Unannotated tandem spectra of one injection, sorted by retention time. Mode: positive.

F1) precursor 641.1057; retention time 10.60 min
117.091 ... 57
331.205 ... 32
351.221 ... 33
371.236 ... 38
380.241 ... 67
380.744 ... 29
389.244 ... 81
409.263 ... 84
409.765 ... 30
438.283 ... 79
438.788 ... 43
447.287 ... 100
467.304 ... 50
467.804 ... 33
496.323 ... 44
505.328 ... 57
525.348 ... 53
621.413 ... 32

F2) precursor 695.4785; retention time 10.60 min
117.089 ... 27
389.248 ... 29
395.246 ... 33
419.256 ... 28
424.266 ... 46
453.289 ... 40
467.304 ... 41
477.293 ... 29
505.330 ... 40
563.370 ... 27
621.412 ... 34
648.096 ... 100
648.434 ... 100
648.767 ... 51
649.102 ... 42
651.422 ... 27
679.449 ... 37
693.194 ... 39

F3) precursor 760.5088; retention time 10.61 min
117.090 ... 2
381.229 ... 1
395.245 ... 1
404.244 ... 1
435.242 ... 2
438.288 ... 2
446.281 ... 2
461.293 ... 1
648.439 ... 1
696.807 ... 1
697.130 ... 1
709.464 ... 1
711.479 ... 4
711.808 ... 4
712.147 ... 5
712.502 ... 1
712.825 ... 2
760.509 ... 100

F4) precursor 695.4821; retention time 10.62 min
117.088 ... 32
361.214 ... 37
409.767 ... 28
419.258 ... 36
424.270 ... 34
447.291 ... 32
453.289 ... 38
482.312 ... 31
505.329 ... 30
648.102 ... 96
648.435 ... 100
648.770 ... 47
649.107 ... 39
651.422 ... 27
692.462 ... 27
693.198 ... 40
693.451 ... 53
693.698 ... 30

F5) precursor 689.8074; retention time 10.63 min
117.091 ... 66
186.123 ... 44
380.246 ... 46
389.249 ... 59
395.247 ... 62
402.257 ... 69
409.265 ... 51
424.270 ... 89
438.290 ... 46
447.291 ... 87
453.286 ... 60
460.294 ... 54
482.311 ... 65
482.813 ... 43
496.325 ... 66
511.329 ... 70
648.103 ... 66
648.440 ... 100

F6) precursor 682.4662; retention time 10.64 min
313.197 ... 1
317.194 ... 1
402.260 ... 1
409.268 ... 1
431.279 ... 2
431.782 ... 1
438.792 ... 1
447.295 ... 1
460.303 ... 1
467.312 ... 1
489.314 ... 1
491.325 ... 1
496.336 ... 1
525.357 ... 1
607.408 ... 1
665.443 ... 1
679.455 ... 2
682.466 ... 100

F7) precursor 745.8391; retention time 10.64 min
117.092 ... 1
177.111 ... 1
186.120 ... 2
402.261 ... 1
424.276 ... 1
453.294 ... 1
467.320 ... 1
468.306 ... 1
477.308 ... 1
497.321 ... 2
505.332 ... 2
526.340 ... 2
604.401 ... 1
696.807 ... 7
697.141 ... 7
697.474 ... 8
697.814 ... 3
745.840 ... 100

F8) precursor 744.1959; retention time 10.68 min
352.226 ... 24
409.271 ... 35
410.260 ... 24
438.290 ... 29
447.297 ... 37
460.303 ... 24
468.302 ... 29
526.347 ... 25
665.451 ... 24
679.468 ... 24
681.453 ... 25
696.813 ... 78
697.145 ... 100
697.486 ... 77
697.818 ... 45
737.516 ... 35
740.840 ... 30
741.172 ... 30

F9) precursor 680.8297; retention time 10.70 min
117.094 ... 53
351.233 ... 56
371.251 ... 66
380.257 ... 57
402.267 ... 100
431.292 ... 70
431.792 ... 81
433.286 ... 81
438.300 ... 58
447.302 ... 96
460.316 ... 81
467.319 ... 54
489.334 ... 86
491.333 ... 90
518.353 ... 64
607.420 ... 65
621.435 ... 64
665.459 ... 72

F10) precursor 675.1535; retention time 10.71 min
197.121 ... 45
313.205 ... 44
375.245 ... 86
389.260 ... 79
402.269 ... 59
409.279 ... 62
431.289 ... 66
433.288 ... 48
438.298 ... 72
447.304 ... 100
460.317 ... 59
460.814 ... 66
467.322 ... 41
467.818 ... 79
489.337 ... 62
506.353 ... 47
547.375 ... 62
554.385 ... 42

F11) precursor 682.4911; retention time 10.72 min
402.273 ... 1
409.284 ... 1
431.296 ... 1
438.304 ... 1
447.308 ... 1
460.321 ... 1
467.831 ... 1
489.340 ... 1
491.335 ... 1
496.346 ... 1
505.356 ... 1
518.363 ... 1
547.387 ... 1
563.394 ... 1
607.427 ... 1
621.440 ... 1
679.486 ... 1
682.491 ... 100

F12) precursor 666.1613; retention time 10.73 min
175.138 ... 32
186.132 ... 32
342.229 ... 34
380.259 ... 59
389.264 ... 71
409.287 ... 34
409.787 ... 39
438.303 ... 86
438.805 ... 29
447.308 ... 100
467.327 ... 46
496.347 ... 55
505.355 ... 61
525.375 ... 28
554.396 ... 35
563.399 ... 42
621.440 ... 49
663.133 ... 32

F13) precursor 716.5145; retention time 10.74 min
108.089 ... 2
157.131 ... 2
395.264 ... 2
438.304 ... 2
438.820 ... 2
447.314 ... 2
467.324 ... 2
563.395 ... 2
667.477 ... 6
667.818 ... 11
668.149 ... 6
668.481 ... 5
668.820 ... 3
679.489 ... 2
682.478 ... 2
696.831 ... 3
697.170 ... 3
716.515 ... 100

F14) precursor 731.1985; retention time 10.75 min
347.221 ... 1
371.263 ... 1
380.265 ... 1
409.290 ... 1
417.784 ... 1
446.310 ... 1
467.332 ... 1
475.328 ... 1
496.356 ... 1
504.346 ... 1
505.362 ... 1
533.373 ... 1
667.487 ... 1
682.166 ... 2
682.495 ... 2
682.830 ... 2
729.511 ... 1
731.200 ... 100

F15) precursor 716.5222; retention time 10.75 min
117.097 ... 2
175.147 ... 2
366.745 ... 1
424.294 ... 2
447.316 ... 1
453.314 ... 1
467.335 ... 2
467.831 ... 1
482.331 ... 2
511.358 ... 1
667.485 ... 4
667.815 ... 6
668.157 ... 6
668.487 ... 4
669.167 ... 1
679.500 ... 1
715.000 ... 2
716.522 ... 100

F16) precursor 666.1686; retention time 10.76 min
175.142 ... 42
313.214 ... 37
331.224 ... 39
371.261 ... 44
380.265 ... 55
380.766 ... 54
389.270 ... 79
409.287 ... 42
438.310 ... 94
438.809 ... 36
447.314 ... 100
467.331 ... 57
496.355 ... 59
496.854 ... 58
505.359 ... 71
525.373 ... 33
563.404 ... 53
621.447 ... 96

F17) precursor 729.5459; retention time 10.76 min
417.286 ... 53
438.312 ... 29
447.310 ... 70
463.307 ... 25
475.329 ... 41
475.828 ... 28
533.873 ... 34
549.388 ... 27
562.393 ... 27
621.449 ... 25
679.493 ... 27
682.163 ... 100
682.496 ... 96
682.828 ... 64
683.165 ... 47
726.191 ... 38
726.524 ... 29
726.853 ... 28

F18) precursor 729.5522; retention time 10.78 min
117.097 ... 53
359.243 ... 49
388.266 ... 40
417.288 ... 41
438.315 ... 56
446.307 ... 53
447.318 ... 43
505.359 ... 41
521.349 ... 45
562.403 ... 60
679.495 ... 51
682.166 ... 100
682.503 ... 88
682.837 ... 91
683.171 ... 50
725.864 ... 52
726.196 ... 42
726.529 ... 85

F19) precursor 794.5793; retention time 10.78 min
425.294 ... 3
447.321 ... 3
489.341 ... 4
667.500 ... 3
667.827 ... 5
668.150 ... 4
682.495 ... 8
716.204 ... 3
716.527 ... 3
716.852 ... 3
730.870 ... 5
745.547 ... 4
745.890 ... 6
746.213 ... 9
746.552 ... 3
746.882 ... 4
753.542 ... 3
794.581 ... 100

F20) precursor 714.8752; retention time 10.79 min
361.244 ... 13
380.266 ... 16
389.272 ... 12
395.275 ... 12
395.771 ... 10
409.294 ... 12
424.294 ... 15
447.315 ... 11
453.320 ... 10
453.811 ... 10
482.343 ... 12
503.351 ... 10
651.466 ... 11
667.492 ... 88
667.825 ... 100
668.160 ... 67
668.497 ... 35
709.511 ... 11

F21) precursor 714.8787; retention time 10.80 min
117.098 ... 17
186.135 ... 15
389.273 ... 21
409.291 ... 21
419.292 ... 19
447.326 ... 23
453.320 ... 19
453.822 ... 19
467.337 ... 20
482.346 ... 16
482.846 ... 14
496.863 ... 15
667.492 ... 96
667.828 ... 100
668.160 ... 72
668.497 ... 42
679.503 ... 16
709.515 ... 16

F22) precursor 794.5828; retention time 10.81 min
133.094 ... 3
158.973 ... 3
233.199 ... 3
351.243 ... 3
361.236 ... 3
506.367 ... 3
599.933 ... 3
667.493 ... 3
668.154 ... 5
682.507 ... 3
716.542 ... 3
716.870 ... 4
717.198 ... 3
723.534 ... 3
730.875 ... 3
745.881 ... 6
769.542 ... 3
794.585 ... 100

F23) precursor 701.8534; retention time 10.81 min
117.096 ... 2
157.130 ... 4
175.145 ... 2
186.136 ... 2
389.275 ... 3
409.285 ... 2
431.301 ... 3
438.315 ... 3
460.334 ... 2
505.368 ... 2
514.331 ... 2
563.408 ... 3
607.436 ... 2
671.232 ... 2
681.977 ... 2
682.169 ... 10
682.507 ... 6
701.854 ... 100

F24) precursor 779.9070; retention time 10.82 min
99.087 ... 2
235.170 ... 2
345.234 ... 2
374.255 ... 2
475.336 ... 2
555.399 ... 2
563.403 ... 2
641.967 ... 2
664.474 ... 2
667.498 ... 3
667.833 ... 4
668.155 ... 4
716.542 ... 3
730.878 ... 6
731.204 ... 12
731.541 ... 10
731.878 ... 4
779.906 ... 100

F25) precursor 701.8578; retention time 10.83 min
313.220 ... 1
380.272 ... 2
389.283 ... 2
402.281 ... 2
409.792 ... 2
431.308 ... 3
433.308 ... 1
438.312 ... 2
447.323 ... 2
489.353 ... 1
505.364 ... 2
506.369 ... 2
607.442 ... 1
679.503 ... 2
682.173 ... 5
682.509 ... 1
682.852 ... 1
701.858 ... 100

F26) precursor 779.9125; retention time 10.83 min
133.096 ... 2
431.312 ... 2
453.314 ... 2
490.352 ... 2
497.856 ... 2
555.402 ... 2
563.414 ... 2
607.452 ... 2
667.500 ... 4
667.830 ... 4
716.193 ... 3
716.531 ... 2
730.877 ... 6
731.211 ... 7
731.542 ... 6
731.872 ... 3
732.213 ... 2
779.912 ... 100

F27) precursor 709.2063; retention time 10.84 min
117.099 ... 57
342.233 ... 31
380.268 ... 43
389.272 ... 38
395.275 ... 44
409.292 ... 51
419.287 ... 46
424.299 ... 58
447.324 ... 53
453.324 ... 32
467.339 ... 54
482.347 ... 61
482.848 ... 33
511.368 ... 47
667.502 ... 100
667.829 ... 95
668.167 ... 37
707.507 ... 50

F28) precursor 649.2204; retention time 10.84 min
108.091 ... 6
195.163 ... 6
327.247 ... 6
343.242 ... 6
345.209 ... 6
382.279 ... 7
411.951 ... 6
431.287 ... 6
439.798 ... 9
496.346 ... 6
534.878 ... 6
603.442 ... 6
621.469 ... 7
621.974 ... 6
623.035 ... 6
640.437 ... 6
647.480 ... 7
649.220 ... 100

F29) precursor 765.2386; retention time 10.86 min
313.221 ... 3
381.255 ... 2
409.289 ... 2
424.803 ... 3
447.323 ... 2
482.345 ... 2
504.360 ... 2
613.446 ... 2
701.528 ... 2
702.184 ... 3
716.204 ... 8
716.536 ... 14
716.871 ... 13
717.205 ... 7
717.536 ... 3
719.531 ... 2
739.509 ... 2
765.239 ... 100

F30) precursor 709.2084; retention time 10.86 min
361.245 ... 31
380.273 ... 41
389.275 ... 33
395.280 ... 35
402.279 ... 33
424.301 ... 45
438.313 ... 35
447.325 ... 38
453.322 ... 38
460.340 ... 30
525.388 ... 33
667.499 ... 71
667.836 ... 100
686.849 ... 48
687.184 ... 35
687.847 ... 30
707.179 ... 36
707.513 ... 52

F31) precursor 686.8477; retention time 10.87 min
157.134 ... 4
186.133 ... 3
234.192 ... 3
380.273 ... 3
409.296 ... 4
447.320 ... 4
525.394 ... 3
667.500 ... 18
667.588 ... 3
667.835 ... 24
668.171 ... 10
668.500 ... 4
668.837 ... 6
679.504 ... 2
683.170 ... 3
683.317 ... 2
683.525 ... 4
686.847 ... 100

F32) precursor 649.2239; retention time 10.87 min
108.090 ... 12
144.092 ... 7
175.148 ... 7
301.190 ... 7
313.218 ... 8
377.201 ... 11
418.279 ... 7
476.326 ... 11
490.351 ... 8
494.021 ... 7
523.359 ... 7
525.951 ... 7
533.888 ... 11
534.870 ... 7
621.460 ... 9
643.970 ... 7
647.473 ... 9
649.222 ... 100

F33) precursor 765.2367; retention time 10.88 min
87.050 ... 2
381.258 ... 2
446.823 ... 2
468.331 ... 2
475.338 ... 2
497.356 ... 3
511.367 ... 2
554.404 ... 2
687.191 ... 2
701.525 ... 2
716.200 ... 5
716.308 ... 2
716.536 ... 7
716.871 ... 7
717.206 ... 4
717.880 ... 2
737.560 ... 2
765.236 ... 100

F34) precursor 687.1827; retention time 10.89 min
101.100 ... 2
117.099 ... 2
331.233 ... 2
351.249 ... 2
389.276 ... 2
400.293 ... 2
409.294 ... 3
438.316 ... 2
467.842 ... 2
505.365 ... 2
554.388 ... 2
563.411 ... 2
667.501 ... 8
667.834 ... 8
668.170 ... 6
679.504 ... 2
685.489 ... 2
687.182 ... 100

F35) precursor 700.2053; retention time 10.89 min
373.262 ... 55
389.277 ... 94
402.290 ... 64
409.294 ... 63
431.307 ... 64
447.322 ... 87
460.831 ... 61
467.342 ... 60
467.842 ... 62
489.349 ... 100
496.364 ... 57
525.383 ... 69
549.393 ... 66
607.439 ... 55
665.486 ... 76
679.505 ... 65
697.009 ... 78
697.260 ... 94

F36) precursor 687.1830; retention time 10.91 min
233.191 ... 1
380.273 ... 2
389.276 ... 2
409.296 ... 1
438.319 ... 1
447.324 ... 2
467.342 ... 2
496.364 ... 2
505.371 ... 1
621.465 ... 1
622.461 ... 1
667.496 ... 4
667.835 ... 2
668.167 ... 1
679.512 ... 1
685.249 ... 1
685.498 ... 4
687.182 ... 100

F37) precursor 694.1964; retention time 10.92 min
175.143 ... 50
186.139 ... 40
342.238 ... 48
344.237 ... 52
364.258 ... 41
373.263 ... 51
373.765 ... 48
389.277 ... 48
409.297 ... 55
409.798 ... 61
431.302 ... 100
438.316 ... 76
460.329 ... 51
460.833 ... 46
467.335 ... 41
489.351 ... 50
489.854 ... 55
496.363 ... 53

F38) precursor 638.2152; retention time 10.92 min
158.973 ... 7
163.008 ... 8
205.156 ... 7
218.114 ... 6
329.734 ... 6
330.228 ... 6
331.226 ... 6
363.922 ... 6
379.250 ... 6
409.788 ... 10
420.302 ... 6
424.295 ... 9
476.347 ... 7
546.105 ... 7
554.409 ... 9
634.602 ... 6
634.729 ... 6
638.214 ... 100

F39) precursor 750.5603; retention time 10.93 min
117.098 ... 2
388.268 ... 2
389.272 ... 2
409.302 ... 1
417.291 ... 1
431.309 ... 1
447.320 ... 2
475.834 ... 2
482.347 ... 1
562.402 ... 1
686.842 ... 2
687.186 ... 2
701.524 ... 4
701.858 ... 7
702.195 ... 7
702.532 ... 3
702.860 ... 4
750.560 ... 100

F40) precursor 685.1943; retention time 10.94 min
117.098 ... 47
186.136 ... 46
351.251 ... 46
380.269 ... 69
389.279 ... 49
409.293 ... 52
438.820 ... 51
447.326 ... 89
467.339 ... 79
496.366 ... 86
496.862 ... 53
505.369 ... 100
563.414 ... 63
621.459 ... 94
679.504 ... 95
682.170 ... 63
682.505 ... 69
682.845 ... 55

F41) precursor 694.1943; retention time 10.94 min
117.099 ... 100
175.145 ... 77
179.128 ... 56
373.263 ... 65
375.260 ... 51
380.272 ... 61
402.793 ... 56
409.293 ... 59
431.311 ... 43
431.809 ... 56
433.309 ... 66
467.339 ... 52
489.352 ... 49
496.358 ... 97
576.419 ... 43
621.462 ... 46
691.513 ... 43
692.500 ... 66

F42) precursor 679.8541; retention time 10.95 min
117.101 ... 43
186.137 ... 43
313.220 ... 51
351.254 ... 49
371.264 ... 46
380.272 ... 87
380.769 ... 37
389.275 ... 68
409.293 ... 68
438.318 ... 48
438.818 ... 35
447.322 ... 100
467.340 ... 57
467.838 ... 42
496.363 ... 80
496.857 ... 40
563.417 ... 43
603.451 ... 31

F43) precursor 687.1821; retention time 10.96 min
117.098 ... 1
380.271 ... 2
389.278 ... 1
409.296 ... 2
438.316 ... 1
438.818 ... 1
447.322 ... 1
467.338 ... 2
467.840 ... 1
496.363 ... 1
496.862 ... 1
505.364 ... 1
554.910 ... 1
563.412 ... 2
621.459 ... 2
679.503 ... 2
685.495 ... 2
687.183 ... 100

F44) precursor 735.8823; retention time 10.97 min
186.130 ... 3
226.967 ... 2
395.275 ... 2
424.302 ... 3
478.328 ... 2
539.381 ... 2
554.905 ... 2
621.463 ... 2
651.484 ... 2
686.845 ... 10
687.180 ... 14
687.515 ... 14
687.847 ... 9
688.188 ... 3
696.744 ... 2
716.193 ... 3
716.528 ... 4
735.883 ... 100

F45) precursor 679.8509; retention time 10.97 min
117.096 ... 37
175.145 ... 40
313.222 ... 34
331.231 ... 38
351.247 ... 50
380.271 ... 61
389.277 ... 82
409.292 ... 100
409.797 ... 32
429.315 ... 33
438.316 ... 52
438.817 ... 57
447.323 ... 52
467.340 ... 77
467.842 ... 47
496.361 ... 93
505.368 ... 49
525.383 ... 73

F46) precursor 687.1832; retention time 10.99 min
117.099 ... 1
380.272 ... 1
380.775 ... 1
389.275 ... 1
409.293 ... 1
409.797 ... 1
438.317 ... 1
438.818 ... 1
447.322 ... 2
467.338 ... 2
496.362 ... 1
505.366 ... 1
525.383 ... 1
563.417 ... 1
621.460 ... 1
679.507 ... 1
685.493 ... 2
687.184 ... 100

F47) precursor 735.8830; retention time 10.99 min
215.156 ... 1
380.268 ... 1
424.807 ... 2
438.315 ... 3
453.322 ... 2
496.366 ... 2
505.373 ... 2
535.382 ... 1
540.393 ... 2
679.494 ... 1
686.844 ... 5
687.180 ... 9
687.515 ... 12
687.852 ... 4
688.187 ... 4
733.542 ... 1
733.771 ... 1
735.884 ... 100

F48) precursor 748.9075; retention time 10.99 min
351.249 ... 26
389.279 ... 25
417.292 ... 30
447.320 ... 39
467.334 ... 54
475.837 ... 30
496.361 ... 30
504.358 ... 49
505.365 ... 27
533.387 ... 28
563.418 ... 39
686.843 ... 37
701.520 ... 95
701.855 ... 100
702.193 ... 98
702.526 ... 34
702.861 ... 44
745.220 ... 33

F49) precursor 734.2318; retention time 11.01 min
117.099 ... 11
389.276 ... 12
395.275 ... 9
424.297 ... 15
438.311 ... 10
447.326 ... 12
453.323 ... 10
467.339 ... 17
482.347 ... 11
496.367 ... 9
569.410 ... 9
679.502 ... 11
686.848 ... 86
687.183 ... 100
687.516 ... 74
687.855 ... 39
688.187 ... 17
730.875 ... 12

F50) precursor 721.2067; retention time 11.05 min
115.085 ... 3
389.271 ... 3
402.295 ... 4
409.292 ... 3
409.807 ... 3
431.309 ... 3
433.306 ... 3
438.303 ... 3
460.329 ... 2
491.354 ... 3
685.729 ... 2
701.517 ... 8
701.859 ... 5
701.948 ... 3
702.198 ... 6
702.527 ... 3
718.771 ... 2
721.207 ... 100

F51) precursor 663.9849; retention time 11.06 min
156.997 ... 9
158.974 ... 22
255.076 ... 7
373.257 ... 9
418.778 ... 7
425.797 ... 6
429.311 ... 6
445.323 ... 7
482.351 ... 8
496.356 ... 7
504.362 ... 12
505.359 ... 7
511.880 ... 9
548.383 ... 8
557.044 ... 7
659.726 ... 6
659.823 ... 8
663.983 ... 100

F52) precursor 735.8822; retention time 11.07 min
409.291 ... 1
419.290 ... 1
424.297 ... 1
424.803 ... 1
453.320 ... 2
467.336 ... 1
482.346 ... 1
482.846 ... 1
511.367 ... 1
563.415 ... 1
686.844 ... 5
687.179 ... 5
687.515 ... 3
687.852 ... 3
688.188 ... 1
733.270 ... 1
733.533 ... 2
735.884 ... 100

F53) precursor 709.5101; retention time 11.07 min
373.258 ... 5
460.329 ... 5
686.846 ... 99
687.020 ... 5
687.180 ... 100
687.513 ... 71
687.848 ... 56
688.183 ... 16
688.520 ... 5
705.853 ... 22
706.195 ... 45
706.527 ... 78
706.604 ... 5
706.667 ... 6
706.862 ... 43
707.199 ... 19
707.522 ... 13
707.758 ... 5

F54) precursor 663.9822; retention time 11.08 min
151.095 ... 8
158.973 ... 12
255.074 ... 16
337.416 ... 9
339.226 ... 9
410.799 ... 8
432.301 ... 11
444.364 ... 9
468.322 ... 19
483.341 ... 11
519.028 ... 8
534.372 ... 8
598.417 ... 9
623.441 ... 8
643.798 ... 8
656.048 ... 8
661.564 ... 8
663.983 ... 100

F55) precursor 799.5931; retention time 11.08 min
439.299 ... 7
489.351 ... 6
490.333 ... 6
519.853 ... 5
686.843 ... 7
687.182 ... 12
687.243 ... 6
687.505 ... 8
687.840 ... 5
721.200 ... 5
725.511 ... 6
735.549 ... 7
735.876 ... 6
750.558 ... 12
750.897 ... 10
751.237 ... 10
751.562 ... 5
799.594 ... 100

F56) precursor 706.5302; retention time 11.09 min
99.089 ... 3
115.083 ... 3
175.142 ... 4
389.284 ... 3
438.315 ... 5
467.342 ... 3
496.359 ... 5
505.365 ... 3
525.398 ... 3
663.479 ... 4
686.850 ... 36
687.179 ... 38
687.512 ... 26
687.847 ... 5
695.569 ... 3
702.554 ... 3
702.857 ... 4
706.530 ... 100

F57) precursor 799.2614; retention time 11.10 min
115.081 ... 4
151.095 ... 4
374.764 ... 3
432.295 ... 3
438.316 ... 5
490.346 ... 4
687.179 ... 5
687.512 ... 4
706.213 ... 3
721.530 ... 4
735.544 ... 3
735.864 ... 5
750.553 ... 6
750.896 ... 4
751.214 ... 5
751.249 ... 3
795.601 ... 4
799.263 ... 100

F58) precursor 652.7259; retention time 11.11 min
93.078 ... 5
177.025 ... 8
187.128 ... 7
363.220 ... 8
387.278 ... 5
389.266 ... 5
395.273 ... 5
402.296 ... 8
439.315 ... 8
446.316 ... 8
451.000 ... 5
483.332 ... 5
489.018 ... 6
512.852 ... 5
584.922 ... 9
642.967 ... 5
650.227 ... 6
652.724 ... 100

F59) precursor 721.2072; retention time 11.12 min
117.101 ... 1
331.234 ... 1
344.244 ... 1
364.256 ... 1
380.273 ... 1
402.285 ... 2
402.788 ... 1
409.293 ... 1
431.308 ... 2
438.317 ... 1
447.319 ... 2
460.330 ... 1
489.350 ... 1
489.857 ... 1
496.363 ... 2
518.380 ... 1
621.466 ... 1
721.208 ... 100

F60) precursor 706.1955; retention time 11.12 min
371.267 ... 2
380.273 ... 2
409.300 ... 3
438.319 ... 4
438.815 ... 4
447.323 ... 2
467.837 ... 2
496.364 ... 2
503.340 ... 2
505.369 ... 3
583.441 ... 2
675.235 ... 2
686.844 ... 6
687.177 ... 9
687.513 ... 5
702.534 ... 2
702.864 ... 2
706.194 ... 100

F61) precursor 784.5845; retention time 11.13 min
175.143 ... 2
410.303 ... 3
438.313 ... 2
460.329 ... 2
468.337 ... 3
468.827 ... 3
495.860 ... 2
497.356 ... 4
605.941 ... 3
687.526 ... 2
706.196 ... 2
721.552 ... 2
735.554 ... 5
735.883 ... 5
736.215 ... 6
736.544 ... 4
736.887 ... 3
784.584 ... 100

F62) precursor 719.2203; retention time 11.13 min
373.265 ... 36
380.271 ... 70
389.279 ... 44
409.295 ... 57
431.305 ... 51
438.317 ... 70
460.333 ... 48
467.345 ... 38
489.354 ... 47
496.367 ... 100
505.371 ... 36
518.381 ... 36
547.397 ... 51
563.416 ... 38
621.458 ... 44
665.485 ... 40
679.504 ... 39
716.532 ... 35

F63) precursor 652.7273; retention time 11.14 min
310.728 ... 5
315.212 ... 5
361.242 ... 7
388.265 ... 8
396.266 ... 6
432.297 ... 7
446.310 ... 9
453.328 ... 8
463.141 ... 6
493.328 ... 6
515.095 ... 7
526.388 ... 8
577.412 ... 7
584.416 ... 6
605.437 ... 5
647.168 ... 5
648.859 ... 6
652.728 ... 100

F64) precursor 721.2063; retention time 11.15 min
175.146 ... 1
186.137 ... 1
380.272 ... 1
389.277 ... 1
402.287 ... 1
409.295 ... 1
431.302 ... 1
433.304 ... 1
438.317 ... 1
447.324 ... 1
460.333 ... 1
467.340 ... 1
489.856 ... 1
496.358 ... 1
505.366 ... 1
518.371 ... 1
679.505 ... 1
721.206 ... 100

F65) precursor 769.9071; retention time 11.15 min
115.087 ... 3
361.248 ... 2
431.318 ... 2
431.810 ... 2
475.845 ... 3
504.357 ... 3
505.377 ... 4
533.886 ... 2
679.532 ... 3
706.195 ... 3
720.867 ... 12
721.203 ... 13
721.534 ... 14
721.869 ... 10
722.207 ... 5
722.530 ... 2
750.552 ... 2
769.908 ... 100

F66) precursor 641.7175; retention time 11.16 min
193.032 ... 8
267.184 ... 8
327.246 ... 9
330.217 ... 9
343.733 ... 8
373.253 ... 10
395.285 ... 9
408.275 ... 9
417.286 ... 9
420.419 ... 11
423.792 ... 9
424.800 ... 14
541.903 ... 8
548.876 ... 8
621.443 ... 8
638.739 ... 10
639.825 ... 10
641.718 ... 100

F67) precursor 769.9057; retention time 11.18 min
388.265 ... 2
409.295 ... 2
438.816 ... 2
446.313 ... 2
446.810 ... 2
447.324 ... 2
467.332 ... 2
475.336 ... 2
504.346 ... 2
505.359 ... 2
524.373 ... 2
720.871 ... 6
721.079 ... 2
721.202 ... 8
721.539 ... 9
721.877 ... 5
722.205 ... 4
769.908 ... 100

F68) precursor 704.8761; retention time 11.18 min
117.098 ... 45
255.178 ... 40
380.269 ... 63
389.274 ... 56
409.296 ... 100
438.315 ... 62
438.819 ... 47
447.321 ... 65
467.341 ... 46
496.360 ... 59
505.366 ... 62
525.385 ... 56
525.884 ... 56
554.402 ... 56
563.416 ... 49
621.458 ... 46
679.503 ... 57
701.860 ... 40

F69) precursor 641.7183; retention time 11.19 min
90.985 ... 10
99.092 ... 14
163.008 ... 15
173.126 ... 11
187.007 ... 10
327.246 ... 17
378.927 ... 10
423.088 ... 11
425.291 ... 14
482.339 ... 13
496.359 ... 10
510.364 ... 10
535.373 ... 12
619.432 ... 14
620.263 ... 12
628.456 ... 12
638.115 ... 11
641.716 ... 100

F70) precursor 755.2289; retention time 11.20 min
175.147 ... 4
366.257 ... 7
438.799 ... 5
496.359 ... 4
496.864 ... 4
540.408 ... 5
686.830 ... 4
706.111 ... 5
706.195 ... 24
706.276 ... 5
706.525 ... 34
706.865 ... 27
707.199 ... 25
707.534 ... 6
711.265 ... 4
711.529 ... 6
735.871 ... 5
755.229 ... 100

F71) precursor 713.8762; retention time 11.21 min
117.098 ... 74
373.259 ... 45
375.257 ... 44
380.268 ... 39
389.278 ... 46
409.294 ... 98
431.311 ... 41
460.331 ... 39
467.345 ... 44
489.351 ... 69
491.347 ... 45
525.885 ... 47
711.014 ... 49
711.275 ... 97
711.503 ... 100
711.760 ... 82
711.864 ... 43
712.193 ... 77

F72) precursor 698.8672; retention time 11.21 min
117.097 ... 44
157.114 ... 46
175.143 ... 44
313.219 ... 46
351.248 ... 62
371.263 ... 59
380.270 ... 87
389.275 ... 100
409.295 ... 71
409.795 ... 47
438.316 ... 95
447.320 ... 90
467.339 ... 43
467.841 ... 45
496.361 ... 94
496.870 ... 43
505.371 ... 46
583.438 ... 47

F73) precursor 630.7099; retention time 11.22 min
108.097 ... 29
144.089 ... 28
170.100 ... 23
196.992 ... 23
365.158 ... 24
388.284 ... 23
403.273 ... 37
453.991 ... 24
459.319 ... 26
463.322 ... 35
466.311 ... 23
490.840 ... 23
495.265 ... 24
542.059 ... 28
607.457 ... 30
612.953 ... 37
627.444 ... 47
630.709 ... 100

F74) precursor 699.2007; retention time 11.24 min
175.144 ... 31
331.228 ... 41
371.268 ... 31
380.269 ... 60
389.279 ... 70
409.294 ... 100
409.799 ... 30
438.315 ... 81
438.818 ... 41
447.322 ... 59
467.341 ... 86
467.840 ... 37
496.363 ... 79
496.864 ... 40
505.370 ... 36
525.382 ... 63
525.890 ... 37
554.405 ... 63

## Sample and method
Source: Mus musculus
Mass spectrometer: maXis
Run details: treatment: pHMO in drinking water; time: day after treatment: d15; treatment stage: Post-treatment; method: C18 reverse phase, positive ESI LC-MS/MS; material: feces
Repository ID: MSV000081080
